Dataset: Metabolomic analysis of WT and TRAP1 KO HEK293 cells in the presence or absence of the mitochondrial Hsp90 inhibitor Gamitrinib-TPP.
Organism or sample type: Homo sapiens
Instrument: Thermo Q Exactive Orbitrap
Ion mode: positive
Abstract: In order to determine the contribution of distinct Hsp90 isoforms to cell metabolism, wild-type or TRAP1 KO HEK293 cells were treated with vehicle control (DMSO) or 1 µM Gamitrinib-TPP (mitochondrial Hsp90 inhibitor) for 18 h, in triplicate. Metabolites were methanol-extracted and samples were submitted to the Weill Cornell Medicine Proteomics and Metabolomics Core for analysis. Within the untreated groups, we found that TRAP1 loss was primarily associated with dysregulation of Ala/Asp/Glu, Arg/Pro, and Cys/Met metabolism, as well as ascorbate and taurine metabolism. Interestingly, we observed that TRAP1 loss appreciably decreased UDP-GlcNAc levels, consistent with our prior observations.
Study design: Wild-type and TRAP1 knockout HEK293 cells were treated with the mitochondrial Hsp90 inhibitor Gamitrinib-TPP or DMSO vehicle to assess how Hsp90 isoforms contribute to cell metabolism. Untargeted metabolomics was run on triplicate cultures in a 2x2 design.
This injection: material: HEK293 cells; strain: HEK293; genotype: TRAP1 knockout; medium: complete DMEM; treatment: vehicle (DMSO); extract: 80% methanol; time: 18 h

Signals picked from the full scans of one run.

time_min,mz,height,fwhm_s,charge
10.59,188.004,1.1e5,9,-
10.59,308.091,1.1e5,6,-
10.59,108.011,1.1e5,12,-
10.59,797.055,1.0e5,10,-
10.59,219.097,9.4e4,5,-
10.59,195.122,8.6e4,22,-
10.59,279.046,8.5e4,7,-
10.59,789.072,7.1e4,6,-
10.61,376.051,2.7e5,11,-
10.61,273.018,2.5e5,16,-
10.61,501.066,2.4e5,10,-
10.61,163.978,2.4e5,18,-
10.61,162.076,2.3e5,11,-
10.61,648.061,1.8e5,8,-
10.61,817.040,1.6e5,14,1
10.61,567.012,1.5e5,17,-
10.61,246.097,1.3e5,5,-
10.61,585.555,1.1e5,5,-
10.61,692.025,1.0e5,9,-
10.61,781.084,1.0e5,11,-
10.61,659.053,9.4e4,6,-
10.61,422.010,8.5e4,13,-
10.61,607.537,7.8e4,8,-
10.61,145.097,7.1e4,15,-
10.61,518.092,4.7e4,8,-
10.63,783.079,2.5e5,7,-
10.63,787.075,1.8e5,8,-
10.63,127.019,1.6e5,15,-
10.63,626.080,1.5e5,8,-
10.63,194.085,1.1e5,9,-
10.63,145.044,8.9e4,4,-
10.63,310.974,3.8e4,11,-
10.65,721.054,2.7e5,11,-
10.65,122.071,2.3e5,20,-
10.65,214.090,2.2e5,8,-
10.65,184.073,1.9e5,13,-
10.65,710.070,1.7e5,14,-
10.65,332.956,1.2e5,21,-
10.67,126.018,2.5e5,10,-
10.67,285.047,2.3e5,8,-
10.67,552.059,2.0e5,13,-
10.67,85.052,1.9e5,7,-
10.67,551.061,1.8e5,6,-
10.67,80.049,1.6e5,17,-
10.67,497.058,1.4e5,18,-
10.67,435.989,1.3e5,11,-
10.67,718.023,1.2e5,18,-
10.67,79.450,1.2e5,5,-
10.67,588.993,7.8e4,19,-
10.67,79.006,6.9e4,14,-
10.67,362.101,6.6e4,7,-
10.69,499.056,2.6e5,7,-
10.69,391.053,2.3e5,12,-
10.69,130.033,2.2e5,19,-
10.69,130.065,2.2e5,14,-
10.69,283.050,2.0e5,7,-
10.69,402.094,1.5e5,16,-
10.69,215.069,1.3e5,20,-
10.69,74.023,1.2e5,19,-
10.69,561.003,4.1e4,13,-
10.69,78.784,3.3e4,8,-
10.71,393.050,2.1e5,14,-
10.71,554.056,2.0e5,6,-
10.71,172.073,1.9e5,8,-
10.71,647.135,1.5e5,6,-
10.71,287.043,1.5e5,12,-
10.71,550.062,8.3e4,9,-
10.71,395.046,5.8e4,14,-
10.71,79.672,3.2e4,6,-
10.73,91.058,2.2e5,20,-
10.73,272.091,2.0e5,6,-
10.73,501.052,1.6e5,6,-
10.73,720.019,1.4e5,19,-
10.73,79.228,8.2e4,14,-
10.73,457.970,7.4e4,12,-
10.73,503.050,5.2e4,13,-
10.75,198.010,2.2e5,21,-
10.75,294.073,2.0e5,11,-
10.75,75.031,1.9e5,18,-
10.75,79.227,5.0e4,11,-
10.77,463.051,2.6e5,11,-
10.77,172.074,1.6e5,8,-
10.79,85.052,2.1e5,7,-
10.79,462.124,1.9e5,7,-
10.79,716.025,1.2e5,20,-
10.79,332.029,8.5e4,9,-
10.79,442.058,8.0e4,18,-
10.81,358.164,2.5e5,16,-
10.81,484.106,2.4e5,8,-
10.81,193.058,2.3e5,11,-
10.81,485.033,2.0e5,7,-
10.81,440.142,1.7e5,4,-
10.81,128.071,1.6e5,36,-
10.81,97.040,7.2e4,64,-
10.81,85.028,6.4e4,20,-
10.81,97.076,4.7e4,18,-
10.83,122.096,2.2e5,28,-
10.83,375.065,1.9e5,9,-
10.85,294.118,2.4e5,12,-
10.85,505.160,2.0e5,7,-
10.85,159.157,1.4e5,492,-
10.85,331.101,1.4e5,12,-
10.85,310.113,1.2e5,4,-
10.88,147.056,2.4e5,5,-
10.88,72.081,1.3e5,5,-
10.88,296.116,1.0e5,40,-
10.90,162.076,1.0e5,28,-
10.90,417.049,1.0e5,8,-
10.90,326.012,9.4e4,4,-
10.90,121.974,7.7e4,8,-
10.90,151.097,7.4e4,37,-
10.90,79.021,7.2e4,39,-
10.90,307.113,7.2e4,11,-
10.92,87.055,2.6e5,8,-
10.92,87.044,1.8e5,14,-
10.92,82.945,1.7e5,7,-
10.92,101.060,1.7e5,12,-
10.92,96.922,1.4e5,8,-
10.92,138.906,1.2e5,6,-
10.92,239.139,1.2e5,27,-
10.92,332.562,1.1e5,11,-
10.92,306.957,9.0e4,7,-
10.92,289.049,8.7e4,8,-
10.92,144.065,8.1e4,17,-
10.92,196.865,7.8e4,5,-
10.92,112.039,7.6e4,10,-
10.92,116.034,7.3e4,7,-
10.94,171.017,2.0e5,6,-
10.94,192.998,1.8e5,7,-
10.94,105.074,1.1e5,11,-
10.94,120.003,9.9e4,5,-
10.94,158.081,9.7e4,22,-
10.94,323.094,9.3e4,7,-
10.94,154.016,8.6e4,5,-
10.94,164.029,8.4e4,7,-
10.94,198.862,8.3e4,6,-
10.94,264.973,8.3e4,8,-
10.94,96.044,7.9e4,50,-
10.94,220.064,7.4e4,6,-
10.94,324.021,6.7e4,6,-
10.94,94.065,6.4e4,36,-
10.94,175.119,5.9e4,26,-
10.94,227.944,5.6e4,9,-
10.94,164.930,5.0e4,7,-
10.94,203.114,4.9e4,6,-
10.94,208.013,2.9e4,9,-
10.96,100.076,2.3e5,18,-
10.96,345.075,2.1e5,8,-
10.96,194.085,1.4e5,16,-
10.96,100.112,1.3e5,32,-
10.96,274.089,1.3e5,12,-
10.96,234.983,1.3e5,7,-
10.96,128.107,1.1e5,82,-
10.96,214.021,1.0e5,6,-
10.96,189.087,8.5e4,19,-
10.96,250.996,7.8e4,8,-
10.96,87.100,7.2e4,21,-
10.96,134.058,7.2e4,7,-
10.96,142.123,6.3e4,30,-
10.96,130.066,5.9e4,5,-
10.96,145.097,5.1e4,12,-
10.96,169.079,5.0e4,6,-
10.96,138.066,4.9e4,28,-
10.96,141.066,4.8e4,9,-
10.96,194.032,4.8e4,4,-
10.96,98.919,4.7e4,6,-
10.96,403.034,4.7e4,7,-
10.96,161.092,4.5e4,11,-
10.96,236.980,4.5e4,4,-
10.96,244.191,4.3e4,18,-
10.96,140.002,4.2e4,31,-
10.98,306.062,2.0e5,15,-
10.98,708.080,1.8e5,16,-
10.98,250.051,1.8e5,11,-
10.98,413.102,1.6e5,8,-
10.98,156.070,9.1e4,6,-
10.98,137.046,7.4e4,36,-
10.98,170.092,6.8e4,17,-
10.98,139.050,6.2e4,30,-
10.98,328.044,6.1e4,7,-
10.98,72.081,6.0e4,10,-
10.98,854.148,5.2e4,6,1
10.98,158.096,5.0e4,27,-
10.98,212.091,5.0e4,8,-
10.98,876.130,4.7e4,5,-
10.98,134.081,4.3e4,7,-
10.98,127.050,4.1e4,14,-
10.98,100.039,3.7e4,22,-
10.98,702.071,3.6e4,11,-
10.98,112.087,3.4e4,24,-
10.98,412.106,3.3e4,5,-
10.98,231.097,3.2e4,21,-
10.98,329.041,3.2e4,17,-
11.00,156.070,8.5e4,20,-
11.00,199.181,4.8e4,14,-
11.00,499.162,4.7e4,9,-
11.00,124.039,4.6e4,25,-
11.00,146.092,4.3e4,24,-
11.00,233.066,3.8e4,9,-
11.00,840.133,3.2e4,6,-
